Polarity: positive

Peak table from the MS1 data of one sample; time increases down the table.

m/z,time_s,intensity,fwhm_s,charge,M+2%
442.099,224,5.4e4,17,-,-
180.021,226,1.2e5,17,-,-
180.076,226,1.1e5,36,-,-
88.039,226,8.6e4,40,-,-
190.071,226,7.3e4,40,-,-
778.572,226,5.8e4,15,-,-
155.082,226,5.8e4,9,-,-
183.094,226,5.4e4,15,-,-
74.060,227,1.0e5,30,-,-
99.055,227,8.0e4,54,-,-
627.534,227,8.0e4,36,-,-
163.133,227,5.4e4,41,-,-
72.044,229,2.1e5,29,-,-
766.536,229,1.4e5,61,-,-
766.572,229,1.4e5,15,-,-
158.190,229,6.9e4,15,-,-
906.603,229,6.8e4,9,-,-
147.984,229,6.6e4,9,-,-
90.091,229,6.0e4,36,-,-
152.057,230,3.2e5,22,-,-
376.259,230,3.2e5,51,1,-
632.183,230,1.7e5,23,-,-
356.135,230,1.3e5,25,-,-
206.083,230,1.2e5,40,-,-
384.772,230,1.2e5,51,2,-
84.620,230,1.1e5,15,-,-
87.623,230,1.1e5,22,-,-
757.555,230,9.8e4,57,-,-
650.194,230,9.2e4,31,-,-
394.114,230,8.7e4,17,-,-
780.588,230,8.6e4,54,-,-
754.535,230,8.4e4,37,-,-
200.092,230,7.9e4,22,-,-
771.570,230,7.8e4,22,-,-
302.243,230,6.5e4,9,-,-
368.135,230,6.0e4,9,-,-
310.112,230,5.9e4,20,-,-
205.086,230,5.4e4,18,-,-
740.522,230,5.0e4,14,-,-
762.526,230,4.9e4,14,-,-
742.572,230,4.8e4,13,-,-
434.312,232,3.3e5,30,-,-
587.221,232,3.1e5,37,-,-
243.183,232,2.7e5,49,-,-
769.592,232,2.2e5,58,-,-
770.602,232,2.1e5,55,-,-
284.060,232,1.6e5,37,-,-
87.510,232,7.9e4,21,-,-
126.055,232,7.5e4,36,-,-
822.635,232,7.2e4,33,-,-
465.152,232,6.9e4,18,-,-
863.628,232,5.9e4,18,-,-
140.057,232,5.8e4,16,-,-
246.170,232,4.9e4,11,-,-
180.080,233,3.1e5,9,-,-
314.091,233,8.9e4,24,-,-
128.071,233,6.0e4,38,-,-
180.113,233,5.6e4,7,-,-
736.575,233,5.3e4,13,-,-
855.571,233,4.8e4,13,-,-
383.217,233,4.7e4,18,-,-
250.941,233,4.6e4,12,-,-
180.079,235,3.1e5,34,-,-
181.084,235,1.7e5,51,-,-
702.539,235,5.1e4,9,-,-
904.590,236,1.5e5,52,1,-
678.505,236,4.5e4,15,-,-
130.050,238,4.5e5,31,-,-
542.153,238,6.3e4,33,-,-
212.164,238,5.8e4,16,-,-
386.073,239,1.6e5,37,-,-
119.035,239,1.2e5,21,-,-
147.055,239,8.6e4,142,-,-
180.093,241,2.5e5,39,-,-
290.123,241,1.0e5,27,-,-
522.356,241,9.1e4,60,-,-
506.172,241,8.5e4,34,-,-
525.375,241,7.5e4,10,-,-
213.160,241,6.6e4,139,-,-
429.102,241,6.4e4,10,-,-
164.007,241,5.9e4,12,-,-
203.055,242,2.6e5,55,-,-
136.056,242,2.6e5,22,-,-
481.195,242,1.3e5,25,-,-
470.159,242,1.1e5,7,-,-
461.358,242,1.1e5,42,-,-
792.589,242,9.1e4,43,-,-
719.541,242,6.6e4,25,-,-
222.061,242,6.1e4,18,-,-
89.842,242,5.7e4,25,-,-
237.169,242,5.4e4,12,-,-
193.143,242,4.9e4,10,-,-
325.128,244,2.0e5,40,-,-
807.572,244,2.0e5,57,-,-
756.552,244,1.8e5,52,-,-
800.614,244,1.5e5,57,-,-
858.597,244,1.5e5,52,-,-
862.624,244,1.3e5,57,-,-
233.046,244,1.1e5,36,-,-
504.172,244,1.1e5,42,-,-
136.021,244,1.0e5,19,-,-
243.684,244,9.9e4,45,-,-
403.044,244,9.6e4,37,-,-
458.093,244,8.8e4,12,-,-
602.240,244,8.4e4,18,-,-
717.560,244,8.1e4,27,-,-
248.077,244,6.8e4,89,-,-
663.454,244,4.4e4,12,-,-
437.108,245,5.1e5,61,-,-
730.537,245,3.4e5,58,-,-
813.619,245,3.3e5,61,-,-
719.576,245,3.0e5,61,-,-
472.135,245,2.4e5,78,-,-
838.629,245,2.3e5,60,-,-
176.071,245,2.2e5,33,-,-
524.371,245,2.0e5,58,-,-
509.071,245,1.7e5,42,-,-
199.071,245,1.6e5,30,-,-
460.074,245,1.1e5,27,-,-
136.104,245,1.1e5,22,-,-
798.597,245,9.8e4,48,-,-
221.170,245,9.5e4,15,-,-
675.542,245,9.4e4,19,-,-
692.557,245,8.7e4,40,-,-
838.558,245,8.3e4,43,-,-
721.591,245,8.2e4,30,-,-
378.156,245,8.0e4,13,-,-
705.524,245,7.4e4,46,-,-
81.505,245,5.0e4,22,-,-
783.571,247,5.0e5,57,-,-
505.168,247,4.4e5,54,-,-
832.584,247,3.8e5,58,1,-
836.614,247,3.7e5,60,-,-
492.100,247,2.8e5,43,-,-
744.553,247,2.7e5,55,-,-
705.582,247,1.9e5,60,-,-
87.399,247,1.9e5,60,-,-
458.119,247,1.6e5,45,-,-
347.077,247,1.5e5,52,-,-
84.620,247,1.3e5,22,-,-
81.394,247,1.2e5,42,-,-
180.151,247,1.1e5,39,-,-
781.555,247,1.1e5,48,-,-
588.158,247,9.6e4,21,-,-
530.079,247,9.5e4,13,-,-
824.651,247,8.9e4,15,-,-
502.084,247,8.6e4,15,-,-
586.225,247,8.3e4,25,-,-
258.080,247,8.2e4,13,-,-
497.142,247,8.0e4,33,-,-
255.033,247,7.6e4,21,-,-
78.174,247,6.6e4,45,-,-
497.343,247,6.0e4,9,-,-
217.082,248,4.7e5,24,-,-
774.598,248,2.5e5,57,-,-
180.079,248,2.3e5,24,-,-
840.643,248,9.8e4,57,-,-
462.074,248,7.9e4,42,-,-
157.061,248,6.8e4,46,-,-
708.543,248,5.5e4,24,-,-
775.638,250,2.2e5,57,1,-
704.523,250,1.9e5,57,-,-
731.541,250,1.5e5,63,-,-
618.167,250,1.1e5,24,-,-
421.078,250,1.1e5,39,-,-
718.164,250,9.9e4,13,-,-
484.146,250,9.3e4,55,-,-
343.048,250,9.2e4,21,-,-
338.108,250,8.3e4,18,-,-
820.619,250,7.9e4,37,-,-
801.618,250,7.8e4,10,-,-
228.123,250,7.7e4,16,-,-
857.585,250,6.9e4,34,-,-
705.109,250,6.7e4,13,-,-
196.083,251,3.9e5,22,-,-
454.100,251,3.5e5,31,-,-
344.044,251,3.1e5,33,-,-
206.066,251,3.1e5,97,-,-
491.024,251,2.6e5,31,-,-
281.099,251,2.2e5,19,-,-
393.159,251,2.0e5,43,-,-
224.076,251,1.6e5,66,-,-
569.210,251,1.5e5,48,-,-
420.094,251,1.5e5,43,-,-
453.103,251,1.4e5,27,-,-
227.102,251,9.8e4,33,-,-
143.034,251,9.7e4,61,-,-
842.660,251,8.5e4,51,-,-
588.225,251,8.4e4,27,-,-
275.087,251,8.2e4,21,-,-
396.094,251,8.0e4,9,-,-
461.070,253,4.3e5,58,-,-
486.126,253,3.9e5,22,-,-
431.060,253,2.5e5,24,-,-
202.035,253,1.9e5,72,-,-
412.088,253,1.9e5,28,-,-
571.084,253,1.3e5,46,-,-
586.141,253,1.2e5,19,-,-
422.022,253,9.9e4,16,-,-
574.069,253,9.9e4,31,-,-
137.046,253,9.4e4,16,-,-
467.118,253,9.2e4,22,-,-
220.082,253,8.9e4,43,-,-
632.147,253,8.6e4,9,-,-
160.097,253,8.1e4,33,-,-
792.554,253,8.0e4,39,-,-
453.122,253,7.3e4,12,-,-
187.041,253,7.2e4,45,-,-
337.101,253,6.5e4,10,-,-
87.734,253,6.0e4,34,-,-
785.587,254,4.6e5,61,-,-
423.092,254,1.9e5,30,-,-
837.617,254,1.6e5,66,-,-
600.157,254,1.0e5,21,-,-
794.567,254,8.8e4,49,-,-
700.153,254,8.5e4,15,-,-
568.131,254,8.0e4,22,-,-
313.175,254,7.2e4,98,-,-
447.034,254,7.2e4,10,-,-
441.139,256,1.6e5,48,-,-
266.067,256,1.4e5,21,-,-
212.164,256,8.9e4,9,-,-
767.539,256,8.0e4,39,-,-
474.053,257,2.5e5,21,-,-
215.139,257,1.7e5,42,-,-
556.131,257,1.6e5,30,-,-
500.142,257,1.5e5,64,-,-
491.081,257,1.1e5,19,-,-
352.063,257,9.0e4,16,-,-
466.135,257,6.5e4,10,-,-
241.154,259,3.9e5,36,-,-
311.037,259,3.4e5,19,-,-
772.619,259,3.3e5,64,-,-
424.110,259,3.2e5,15,-,-
439.124,259,3.1e5,33,-,-
261.000,259,2.6e5,33,-,-
450.141,259,2.3e5,25,-,-
510.124,259,2.2e5,33,-,-
440.084,259,2.2e5,24,-,-
496.340,259,1.9e5,52,-,-
600.121,259,1.8e5,27,-,-
467.132,259,1.7e5,24,-,-
403.065,259,1.6e5,40,-,-
202.107,259,1.6e5,43,-,-
512.125,259,1.4e5,24,-,-
310.094,259,1.4e5,24,-,-
745.556,259,1.4e5,57,-,-
278.087,259,1.3e5,40,-,-
306.081,259,1.2e5,24,-,-
87.511,259,9.3e4,46,-,-
290.095,259,9.2e4,45,-,-
180.024,259,9.2e4,13,-,-
860.612,259,8.7e4,43,-,-
139.050,259,7.5e4,31,-,-
406.078,259,7.5e4,12,-,-
399.113,260,4.1e5,34,-,-
468.115,260,3.3e5,58,-,-
718.537,260,1.7e5,55,-,-
382.078,260,1.6e5,30,-,-
330.118,260,1.4e5,22,-,-
457.147,260,1.1e5,18,-,-
218.139,260,1.1e5,31,-,-
811.667,260,1.0e5,45,-,-
831.571,260,9.7e4,54,-,-
84.284,260,7.6e4,48,-,-
237.087,260,6.8e4,9,-,-
511.158,262,2.7e5,34,-,-
604.168,262,2.2e5,21,-,-
465.151,262,1.5e5,19,-,-
508.195,262,1.2e5,27,-,-
193.083,262,1.1e5,19,-,-
350.088,262,1.0e5,52,-,-
133.050,262,8.4e4,27,-,-
423.129,263,2.4e5,24,-,-
176.105,263,2.4e5,7,-,-
701.556,263,1.6e5,52,-,-
155.045,263,1.4e5,24,-,-
775.602,263,1.3e5,58,-,-
539.199,263,1.3e5,18,-,-
158.190,263,1.1e5,40,-,-
799.637,263,1.1e5,60,-,-
700.571,263,9.3e4,49,-,-
706.537,265,4.8e5,64,1,-
646.220,265,4.2e5,18,1,-
184.073,265,2.4e5,49,-,-
261.071,265,1.9e5,33,-,-
556.189,265,1.8e5,15,-,-
716.557,265,1.5e5,58,-,-
152.108,265,1.4e5,22,-,-
619.187,265,1.3e5,25,-,-
856.582,265,1.2e5,57,-,-
227.085,265,1.2e5,37,-,-
184.097,265,1.1e5,25,-,-
187.180,265,1.1e5,37,-,-
229.154,265,1.0e5,49,-,-
791.624,265,9.7e4,48,-,-
400.114,265,9.5e4,25,-,-
396.113,265,8.9e4,102,-,-
748.577,265,7.6e4,61,-,-
347.108,266,4.2e5,25,-,-
584.183,266,4.1e5,21,-,-
834.599,266,4.0e5,60,1,-
794.604,266,4.0e5,55,-,-
574.157,266,3.7e5,19,-,-
636.193,266,3.6e5,19,1,-
368.099,266,3.4e5,31,-,-
540.195,266,3.1e5,16,-,-
617.149,266,3.1e5,18,-,-
806.568,266,3.0e5,63,-,-
84.508,266,2.9e5,64,-,-
772.582,266,2.8e5,58,-,-
614.194,266,2.8e5,18,-,-
530.168,266,2.6e5,16,-,-
763.595,266,2.1e5,63,-,-
441.124,266,2.0e5,22,-,-
780.551,266,2.0e5,57,-,-
103.054,266,2.0e5,24,-,-
149.060,266,1.9e5,22,-,-
529.170,266,1.8e5,33,-,-
773.622,266,1.8e5,60,-,-
216.087,266,1.7e5,48,-,-
543.184,266,1.5e5,37,-,-
546.163,266,1.5e5,21,-,-
129.110,266,1.5e5,22,-,-
583.187,266,1.5e5,13,-,-
190.086,266,1.4e5,25,-,-
84.620,266,1.4e5,25,-,-
87.623,266,1.3e5,40,-,-
586.159,266,1.3e5,33,-,-
854.567,266,1.3e5,60,-,-
388.123,266,1.3e5,22,-,-
598.162,266,1.3e5,18,-,-
81.394,266,1.2e5,13,-,-
815.695,266,1.2e5,57,-,-
377.087,266,1.1e5,30,-,-
91.054,266,1.1e5,25,-,-
625.246,266,1.1e5,13,-,-
635.197,266,9.7e4,16,-,-
379.087,266,9.3e4,37,-,-
527.154,266,8.1e4,13,-,-
658.144,266,8.0e4,33,-,-
573.161,266,7.7e4,16,-,-
512.162,266,6.9e4,18,-,-
396.094,266,6.8e4,18,-,-
217.140,268,4.3e5,21,-,-
207.113,268,2.7e5,15,-,-
199.116,268,2.3e5,25,-,-
166.079,268,2.2e5,19,-,-
510.212,268,1.9e5,28,-,-
627.212,268,1.7e5,21,-,-
295.118,268,1.4e5,16,-,-
114.073,268,1.3e5,19,-,-
617.186,268,1.2e5,24,-,-
167.084,268,1.1e5,22,-,-
644.205,268,1.0e5,24,-,-
129.143,268,7.2e4,10,-,-
212.164,268,6.7e4,16,-,-
627.176,269,4.4e5,21,-,-
111.081,269,4.0e5,22,-,-
575.177,269,2.7e5,28,-,-
158.090,269,2.5e5,22,-,-
830.568,269,1.6e5,60,-,-
463.158,269,1.5e5,24,-,-
600.216,269,1.5e5,16,-,-
354.103,269,1.3e5,39,-,-
582.205,269,1.3e5,31,-,-
166.143,269,1.2e5,18,-,-
147.092,269,9.3e4,10,-,-
572.179,269,8.9e4,18,-,-
152.071,269,8.5e4,13,-,-
618.183,271,4.4e5,25,-,-
558.164,271,3.2e5,22,1,-
131.049,271,2.7e5,19,-,-
205.051,271,1.8e5,46,-,-
567.193,271,1.7e5,25,-,-
500.185,271,1.6e5,21,-,-
596.184,271,1.6e5,19,-,-
171.103,271,1.5e5,18,-,-
375.072,271,1.1e5,63,-,-
590.189,271,9.3e4,21,-,-
585.203,272,3.7e5,28,-,-
378.083,272,2.9e5,39,-,-
140.079,272,2.9e5,24,-,-
176.120,272,2.8e5,22,-,-
176.051,272,1.5e5,18,-,-
246.098,272,1.2e5,51,-,-
166.029,272,1.2e5,25,-,-
497.032,272,9.8e4,39,-,-
460.154,272,8.3e4,18,-,-
660.236,274,2.7e5,27,-,-
118.065,274,2.5e5,18,-,-
189.039,274,1.4e5,78,-,-
420.201,274,1.2e5,25,-,-
557.166,274,1.0e5,9,-,-
472.111,274,9.8e4,16,-,-
242.100,274,7.2e4,12,-,-
682.218,274,7.2e4,27,-,-
650.210,275,2.0e5,30,-,-
663.099,275,1.2e5,31,-,-
274.274,275,1.2e5,116,-,-
